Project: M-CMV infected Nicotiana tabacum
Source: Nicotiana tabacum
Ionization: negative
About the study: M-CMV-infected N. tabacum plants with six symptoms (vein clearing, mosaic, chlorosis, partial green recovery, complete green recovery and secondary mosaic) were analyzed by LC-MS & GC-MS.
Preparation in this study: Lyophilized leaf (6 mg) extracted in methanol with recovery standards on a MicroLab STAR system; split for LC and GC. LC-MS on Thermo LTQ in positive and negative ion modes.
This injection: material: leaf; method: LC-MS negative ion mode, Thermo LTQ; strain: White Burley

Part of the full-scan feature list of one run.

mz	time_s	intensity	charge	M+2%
623.3	215	1.3e4	1	-
983.3	216	8.2e3	-	-
835.3	217	8.3e3	1	-
431.3	218	5.9e3	1	10
821.4	220	4.1e5	1	13
843.3	220	1.1e4	1	19
698.3	221	1.4e4	-	-
481.3	222	6.1e4	1	6
449.3	223	9.9e3	1	-
542.8	223	6.5e3	1	-
463.2	224	3.7e4	1	5
341.3	224	6.4e3	1	-
803.4	225	7.4e3	1	-
517.4	227	1.3e4	1	11
516.6	227	5.7e3	-	-
461.3	228	1.3e4	1	-
325.3	228	1.1e4	1	12
821.3	228	7.1e3	1	19
803.4	229	1.1e4	1	16
819.3	229	8.3e3	1	-
835.4	229	2.4e5	1	12
401.4	229	1.3e4	1	-
341.3	229	7.5e3	1	-
357.2	231	1.2e4	1	-
369.0	232	1.0e4	1	7
821.3	233	7.4e3	1	17
805.4	234	3.7e4	1	13
449.2	234	1.3e4	1	-
733.1	235	1.2e4	1	12
482.3	237	8.1e3	1	-
803.2	237	6.3e3	1	-
357.2	237	2.0e4	1	8
819.3	239	4.3e4	1	19
481.3	241	3.4e4	-	-
371.3	242	8.7e3	1	-
242.2	244	2.7e4	1	-
843.3	248	9.2e3	-	-
158.2	249	1.5e6	1	1
805.4	249	2.4e5	1	13
157.2	249	2.0e5	-	-
93.0	249	3.3e4	-	-
827.4	249	9.7e3	1	15
204.1	249	9.7e3	1	-
143.1	249	8.1e3	-	-
733.2	249	6.7e3	1	12
449.2	249	1.3e4	1	-
327.3	250	4.0e5	1	3
655.0	250	1.3e4	1	11
155.3	250	1.0e4	-	-
349.3	250	5.7e3	1	-
363.2	250	5.7e3	1	-
334.1	252	9.2e3	-	-
803.4	252	8.6e3	-	-
333.2	254	8.6e3	-	-
327.3	255	1.6e4	-	-
821.4	256	5.9e3	1	19
835.4	257	8.8e3	1	16
329.3	257	5.9e3	1	-
715.1	260	7.0e3	1	13
329.3	264	2.2e5	1	3
803.4	265	2.0e5	1	13
825.4	265	9.8e3	1	19
401.1	265	6.2e3	-	-
645.3	266	9.9e3	1	14
390.2	266	9.3e3	1	-
715.1	266	8.4e3	1	15
327.3	266	5.7e3	1	-
353.3	267	2.4e4	1	-
329.3	267	2.3e4	-	-
456.3	270	6.3e3	1	-
311.3	272	6.8e3	1	-
329.3	273	7.3e3	-	-
349.3	274	6.6e3	-	-
83.0	275	6.5e3	-	-
579.4	278	6.1e3	1	-
835.3	279	6.7e3	1	17
309.2	280	1.0e4	1	-
157.1	282	1.4e4	-	-
803.1	283	6.0e3	-	-
715.1	284	2.5e4	1	11
293.2	285	2.4e5	1	2
586.9	285	1.6e4	1	9
377.0	285	1.2e4	1	-
329.1	285	7.6e3	1	-
569.0	286	6.1e3	1	-
714.6	286	7.7e3	-	-
673.2	289	1.5e4	1	10
447.3	290	1.1e4	1	-
671.3	291	7.6e3	1	-
619.5	293	6.0e3	1	11
483.1	293	1.9e4	1	5
311.3	293	7.6e3	-	-
315.3	294	8.5e3	1	-
307.2	296	6.2e3	-	-
626.4	296	6.5e3	1	-
276.2	296	7.2e3	-	-
277.3	296	6.0e3	-	-
309.2	297	3.8e4	1	-
263.2	297	1.1e4	1	-
437.3	297	8.1e3	1	10
265.2	298	1.8e4	1	-
190.2	299	4.4e5	1	1
188.4	299	1.3e4	-	-
189.3	299	7.3e4	-	-
291.2	299	4.1e4	1	-
226.2	299	8.2e3	-	-
171.2	300	7.3e3	-	-
311.4	302	1.9e4	1	-
505.4	302	6.8e3	1	14
315.3	302	5.8e3	-	-
337.2	302	3.8e4	1	9
307.3	302	1.4e4	1	-
697.0	302	1.1e4	1	-
292.2	302	8.8e3	-	-
380.8	302	8.6e3	-	-
309.4	303	1.7e4	1	-
491.4	303	1.0e4	1	-
313.3	303	8.4e3	1	-
277.2	303	9.6e3	1	-
447.3	305	2.1e4	1	17
483.1	305	9.0e3	-	-
593.1	305	7.0e3	-	-
335.3	306	6.5e3	1	-
365.2	306	9.0e3	1	-
579.2	307	6.2e3	1	-
321.2	307	6.7e3	-	-
293.3	308	2.0e5	1	3
291.3	308	7.2e4	1	-
313.3	308	1.3e4	-	-
619.2	309	1.7e4	1	-
277.2	309	1.4e4	1	-
309.3	309	1.4e4	-	-
311.3	309	1.3e4	1	-
699.2	309	1.1e4	1	-
621.2	309	8.6e3	1	-
607.1	310	4.6e4	1	8
924.8	310	2.4e4	-	-
92.3	310	1.0e4	-	-
249.2	310	6.1e3	-	-
315.3	311	9.3e3	-	-
859.4	312	8.3e3	-	-
321.3	312	5.0e4	1	-
635.2	312	4.9e4	1	10
293.4	312	4.2e4	1	-
263.3	312	1.2e4	-	-
921.5	312	7.4e3	-	-
594.2	312	7.3e3	-	-
295.4	312	8.6e4	1	-
456.9	312	6.8e4	-	-
413.0	312	3.3e4	1	7
455.9	312	1.8e4	-	-
691.4	312	8.4e3	1	-
277.3	312	7.7e3	-	-
633.1	313	6.5e4	1	-
579.1	313	2.4e4	1	10
775.5	313	8.6e3	1	-
649.2	313	1.2e4	1	-
319.4	314	1.3e4	1	-
222.4	314	1.2e4	-	-
621.2	314	4.5e5	1	7
593.2	314	3.2e4	-	-
551.2	314	1.9e4	1	-
537.2	314	9.4e3	1	-
667.3	314	8.1e3	-	-
657.3	314	5.8e3	1	-
199.2	315	4.9e4	1	-
315.4	315	2.2e4	1	-
699.2	315	2.0e4	-	-
937.3	315	6.8e3	1	-
337.3	316	8.3e3	-	-
677.2	316	6.2e3	1	-
591.1	316	5.8e3	-	-
385.3	316	1.5e4	-	-
675.1	316	9.2e3	1	-
277.3	317	4.7e4	1	-
249.3	317	1.3e4	-	-
593.2	317	6.2e4	1	8
579.1	317	3.7e4	1	7
928.8	317	1.3e4	1	30
358.8	317	1.0e4	-	-
307.4	317	7.5e3	1	-
265.2	318	9.7e4	1	6
663.1	318	6.3e4	1	8
297.3	318	5.9e4	1	29
933.0	318	1.9e4	1	-
902.0	318	1.3e4	1	18
321.3	318	3.4e4	1	-
123.1	318	7.1e3	-	-
635.2	319	9.9e5	1	7
551.3	319	4.5e4	1	7
681.1	319	1.9e4	1	15
671.3	319	7.8e3	1	-
657.1	319	7.6e3	-	-
225.2	319	6.1e3	-	-
238.5	319	1.3e4	-	-
213.3	319	9.7e5	1	1
846.3	319	4.7e4	1	-
834.1	319	1.4e4	-	-
293.3	320	9.3e4	1	-
299.3	320	8.5e4	1	4
373.4	320	6.5e3	-	-
317.4	320	6.0e3	-	-
355.2	320	5.8e3	1	-
593.2	321	1.3e5	1	5
577.5	321	1.6e4	1	-
621.1	321	1.5e4	1	-
677.1	321	1.2e5	1	8
311.3	321	1.2e5	1	9
372.9	321	3.1e4	-	-
988.9	321	1.3e4	1	-
309.4	321	1.0e4	-	-
844.3	321	5.7e3	-	-
613.4	322	1.3e4	1	-
649.2	322	1.4e4	1	-
269.3	322	6.3e3	-	-
711.7	322	6.2e3	-	-
845.8	323	2.5e4	-	-
657.5	323	1.8e4	1	-
431.3	323	1.3e4	-	-
883.4	323	7.0e3	-	-
235.3	323	6.5e3	-	-
254.4	323	5.4e6	1	1
252.7	323	2.0e5	-	-
509.4	323	1.5e5	1	6
913.4	323	4.5e4	-	-
300.3	323	1.9e4	-	-
253.5	323	9.4e5	-	-
508.5	323	7.9e4	-	-
505.3	323	5.0e4	1	-
507.7	323	2.8e4	-	-
251.3	323	1.8e4	-	-
848.3	323	7.3e3	-	-
683.6	323	6.8e3	1	-
353.3	323	6.8e3	-	-
737.5	323	6.1e3	1	-
700.6	323	5.9e3	-	-
653.5	324	9.9e3	-	-
655.7	324	6.0e3	-	-
227.3	324	1.0e5	1	-
914.4	324	2.6e4	1	-
295.3	324	2.3e4	1	-
739.5	324	1.4e4	1	-
755.5	324	6.1e3	1	-
277.3	325	2.6e5	1	-
635.1	325	6.0e4	1	9
785.5	325	7.6e3	-	-
595.4	325	2.0e4	1	-
669.6	325	7.8e3	1	-
859.2	325	7.2e3	-	-
325.3	326	1.7e5	1	8
386.9	326	2.6e4	-	-
221.2	326	1.4e4	1	20
656.7	326	6.8e3	-	-
433.4	326	3.8e4	1	6
293.3	326	2.1e4	1	-
663.1	326	1.2e4	1	-
476.5	326	8.4e3	-	-
860.2	326	7.4e4	1	-
835.2	326	7.6e3	-	-
745.6	326	7.5e3	-	-
301.4	327	6.5e4	1	-
321.3	327	2.4e4	1	-
244.3	327	6.3e3	-	-
485.3	327	2.6e4	1	-
270.6	327	2.1e4	-	-
653.6	327	8.8e3	-	-
271.4	328	6.8e4	1	-
507.4	328	3.0e4	1	-
269.4	328	1.5e4	-	-
774.9	328	1.2e4	-	-
157.2	328	9.5e3	-	-
555.5	328	2.5e4	1	18
242.3	328	1.8e4	1	-
935.4	329	1.9e5	1	-
481.4	329	1.3e5	1	-
241.4	329	4.6e4	-	-
883.3	329	8.9e3	-	-
401.1	329	1.2e4	1	-
841.7	329	8.4e3	-	-
908.0	329	6.1e3	-	-
821.4	329	6.1e3	-	-
279.4	329	1.8e5	1	-
483.4	329	1.2e5	1	-
339.3	329	7.5e4	1	9
394.3	329	9.7e3	-	-
776.4	330	8.7e3	1	-
291.4	330	7.5e3	-	-
337.4	330	5.9e3	-	-
912.9	330	6.0e3	-	-
675.3	331	9.5e4	1	12
485.5	331	8.6e3	-	-
205.2	331	4.0e4	1	-
859.4	331	1.6e4	-	-
765.6	331	1.5e4	1	23
571.5	331	1.1e4	-	-
423.5	331	9.0e3	-	-
373.1	331	8.9e3	-	-
487.4	331	6.7e3	-	-
831.7	332	6.1e4	1	-
321.4	332	8.4e3	1	-
267.4	332	7.4e3	-	-
305.3	332	3.8e5	1	4
286.6	332	2.7e5	1	3
483.4	332	8.1e4	-	-
712.6	332	7.8e4	1	12
489.4	332	3.9e4	1	-
763.5	332	3.9e4	1	-
833.7	332	2.7e4	1	26
461.4	332	1.7e4	1	-
871.3	332	1.5e4	-	-
284.6	332	1.4e4	-	-
693.5	332	1.3e4	1	-
907.7	332	1.3e4	-	-
862.3	332	1.2e4	-	-
409.4	332	9.8e3	1	-
397.1	332	7.5e3	-	-
285.7	333	7.4e4	-	-
887.3	333	1.6e4	-	-
902.7	333	9.1e3	1	-
675.3	333	1.1e5	1	-
396.6	333	1.2e4	-	-
697.4	333	6.4e3	-	-
255.3	333	1.2e6	1	2
701.5	333	7.5e3	-	-
601.2	333	6.3e3	-	-
473.5	334	4.1e5	1	7
534.7	334	5.6e4	1	7
301.2	334	1.3e4	-	-
741.6	334	9.0e3	-	-
818.9	334	6.5e3	-	-
804.7	334	6.0e3	-	-
398.4	334	5.9e3	-	-
803.6	334	5.8e3	-	-
509.3	334	2.3e4	1	-
869.7	334	1.5e4	-	-
883.3	334	1.4e4	-	-
709.6	334	6.9e3	1	-
885.2	335	3.5e4	-	-
872.3	335	1.4e4	-	-
367.5	335	6.9e3	-	-
495.5	335	8.6e3	1	17
352.6	335	6.5e3	-	-
513.2	335	4.6e4	1	-
819.7	335	3.0e4	1	26
476.5	335	6.9e3	-	-
281.3	336	4.0e5	1	-
886.2	336	3.3e4	-	-
489.3	336	6.6e3	-	-
437.4	337	1.3e4	1	-
888.4	337	9.2e3	-	-
884.1	338	6.2e4	-	-
302.7	338	4.5e4	1	-
870.3	338	2.6e4	-	-
677.4	338	1.7e4	-	-
741.4	338	8.7e3	1	-
857.7	338	7.8e3	1	-
347.5	338	3.8e4	-	-
513.3	338	3.7e4	-	-
299.5	338	1.5e4	-	-
301.7	338	1.4e4	-	-
693.6	338	1.0e4	1	-
695.4	338	7.9e3	1	-
349.1	339	3.3e4	1	5
908.0	339	1.4e4	1	-
476.5	339	7.9e3	-	-
894.2	339	7.4e3	-	-
219.2	340	8.4e4	1	2
269.4	340	4.5e4	1	-
379.9	340	1.4e4	1	-
411.1	340	7.2e3	-	-
460.6	340	5.7e3	-	-
336.5	340	7.7e4	1	4
412.0	340	3.0e4	1	-
743.6	340	2.6e4	1	-
397.0	340	1.0e4	-	-
399.1	340	8.7e3	-	-
816.1	340	6.0e3	-	-
829.6	340	5.8e3	-	-
331.4	341	2.2e5	1	8
398.1	341	1.5e4	-	-
773.3	341	4.6e5	-	-
760.7	341	1.9e4	-	-
791.7	341	1.5e4	-	-
348.5	341	1.1e4	-	-
686.7	341	1.0e4	1	-
821.3	341	8.2e3	-	-
405.5	341	7.6e3	-	-
678.5	341	6.3e3	-	-
314.6	341	6.0e3	-	-
594.2	341	1.1e4	1	-
339.5	341	9.2e3	1	-
922.9	341	8.8e3	-	-
356.4	341	7.7e3	-	-
647.8	341	6.5e3	-	-
723.5	342	1.2e4	1	-
923.6	342	1.1e4	1	-
499.6	342	6.3e3	-	-
937.5	342	1.0e5	1	-
401.1	342	7.0e4	-	-
645.7	342	1.8e4	1	-
